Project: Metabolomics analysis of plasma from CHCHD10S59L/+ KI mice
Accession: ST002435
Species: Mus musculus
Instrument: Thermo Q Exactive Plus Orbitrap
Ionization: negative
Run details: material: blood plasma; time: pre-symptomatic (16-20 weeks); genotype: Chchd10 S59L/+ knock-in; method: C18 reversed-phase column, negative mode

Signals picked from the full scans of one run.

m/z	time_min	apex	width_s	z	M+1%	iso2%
381.196	15.10	2.0e5	3	1	27	-
821.149	15.10	1.7e5	5	1	29	-
470.198	15.10	4.3e5	5	1	35	-
549.198	15.10	4.2e5	4	-	-	-
617.185	15.10	4.2e5	5	-	-	-
759.178	15.10	2.1e5	4	-	-	-
100.932	15.11	5.0e5	2	-	-	-
685.173	15.11	2.5e5	5	-	-	-
448.139	15.11	8.5e5	13	-	-	-
515.122	15.11	5.9e5	12	1	22	-
132.942	15.12	3.5e5	97	-	-	-
157.011	15.12	1.8e5	15	-	-	-
281.143	15.12	1.6e5	11	-	-	-
732.483	15.12	1.5e5	7	1	43	-
429.214	15.13	1.6e5	5	1	45	-
375.294	15.14	4.9e5	5	1	22	-
569.367	15.16	4.5e5	14	-	-	-
664.382	15.16	2.8e5	5	-	-	-
608.319	15.16	1.7e5	6	1	35	-
636.351	15.17	2.9e5	6	-	-	-
582.379	15.18	1.9e5	6	-	-	-
465.305	15.18	3.3e5	4	-	-	-
752.473	15.20	2.2e5	6	1	42	-
115.907	15.20	2.7e5	3	-	-	-
115.932	15.20	3.0e5	3	-	-	-
112.997	15.20	1.6e5	3	-	-	-
309.281	15.21	4.6e5	2	1	24	-
113.988	15.22	7.3e5	30	-	-	-
409.206	15.22	4.2e5	2	1	33	-
383.190	15.22	2.8e5	2	-	-	-
134.894	15.22	3.3e5	3	-	-	-
114.989	15.22	1.8e5	3	-	-	-
114.933	15.24	5.9e5	17	-	-	-
724.456	15.26	2.8e5	2	-	-	-
580.340	15.26	4.9e5	2	1	40	-
100.932	15.27	5.7e5	1	-	-	-
860.568	15.27	4.7e5	7	1	48	-
725.460	15.27	1.8e5	2	1	25	-
224.185	15.28	1.6e5	16	-	-	-
114.989	15.29	1.9e5	4	-	-	-
